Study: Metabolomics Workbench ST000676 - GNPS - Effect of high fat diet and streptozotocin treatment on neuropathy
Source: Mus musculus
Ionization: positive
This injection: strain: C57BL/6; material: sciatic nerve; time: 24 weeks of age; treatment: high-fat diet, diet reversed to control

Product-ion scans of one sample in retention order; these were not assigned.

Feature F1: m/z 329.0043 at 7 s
"m/z","Int. %"
"329.0057","100"
"312.3221","14"
"312.2649","3"
"312.2276","3"
"312.1829","5"
"294.2498","4"
"294.2050","4"
"284.2860","5"
"276.2029","4"
"270.1373","6"
"269.1442","3"
"269.1138","3"
"252.9978","44"
"251.0096","6"
"250.9946","17"
"183.0714","5"
"176.9876","21"
"174.9910","42"
"98.9842","83"
"88.1147","3"
"80.9729","4"
"59.0626","13"

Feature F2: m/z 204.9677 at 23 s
"m/z","Int. %"
"204.9694","100"
"188.1022","2"
"188.0691","11"
"173.0853","2"
"170.1164","2"
"170.0870","2"
"170.0672","2"
"149.0216","36"
"144.9195","2"
"138.9371","2"
"136.9397","17"
"122.9648","62"
"122.9310","3"
"122.9227","14"
"121.0284","5"
"120.9693","3"
"118.0647","3"
"115.0549","3"
"96.9232","2"
"86.0341","6"
"85.0293","7"
"65.0401","1"

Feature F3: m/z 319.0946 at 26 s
"m/z","Int. %"
"319.0953","100"
"274.9094","3"
"236.9155","9"
"234.9159","3"
"220.9405","18"
"220.9038","2"
"218.9421","9"
"176.9310","1"
"160.8997","1"
"138.9380","30"
"136.9393","22"
"122.9238","1"
"94.9303","2"

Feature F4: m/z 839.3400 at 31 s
"m/z","Int. %"
"839.3415","15"
"453.1660","100"
"425.1354","56"

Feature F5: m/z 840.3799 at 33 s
"m/z","Int. %"
"454.1719","100"
"453.1676","94"
"426.1402","29"
"425.1361","33"

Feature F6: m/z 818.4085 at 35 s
"m/z","Int. %"
"818.4113","31"
"432.2381","56"
"415.2118","100"
"404.2070","19"
"397.1997","2"
"387.1808","30"
"295.1176","2"
"281.1384","6"
"267.1229","2"
"135.0798","3"
"119.0855","10"
"105.0696","2"

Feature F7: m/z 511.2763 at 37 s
"m/z","Int. %"
"511.2796","95"
"453.1685","100"
"437.2139","5"
"437.1909","11"
"437.1688","2"
"125.1124","1"
"119.0820","1"
"97.0767","66"
"96.9223","2"

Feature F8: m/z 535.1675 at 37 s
"m/z","Int. %"
"535.1657","25"
"475.1460","1"
"453.1663","100"
"437.1909","4"
"206.9920","2"

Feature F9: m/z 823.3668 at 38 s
"m/z","Int. %"
"823.3713","41"
"453.1689","1"
"437.1934","100"
"409.1615","20"

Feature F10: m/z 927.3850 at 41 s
"m/z","Int. %"
"927.3788","74"
"867.3573","24"
"513.1781","100"
"513.1199","3"
"512.1232","1"
"453.1601","8"

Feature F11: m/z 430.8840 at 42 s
"m/z","Int. %"
"415.2106","24"
"414.1973","20"
"413.3105","2"
"413.1941","9"
"396.1920","6"
"395.1842","2"
"297.1331","81"
"281.1344","2"
"280.1264","6"
"279.1223","26"
"264.1315","7"
"263.1286","8"
"152.0772","2"
"151.0746","4"
"147.0672","2"
"135.0791","6"
"133.0642","100"
"129.0547","3"
"120.0898","4"
"119.0852","12"
"111.0431","2"
"105.0701","3"

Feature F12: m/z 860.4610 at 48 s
"m/z","Int. %"
"687.6136","2"
"675.6296","9"
"474.2752","4"
"473.2681","2"
"446.2535","65"
"445.2445","2"
"438.1990","2"
"437.1934","1"
"432.2390","11"
"429.2265","100"
"415.2126","22"
"295.1537","3"
"295.1152","2"
"281.1358","3"
"135.0799","1"
"133.1007","3"
"119.0857","5"
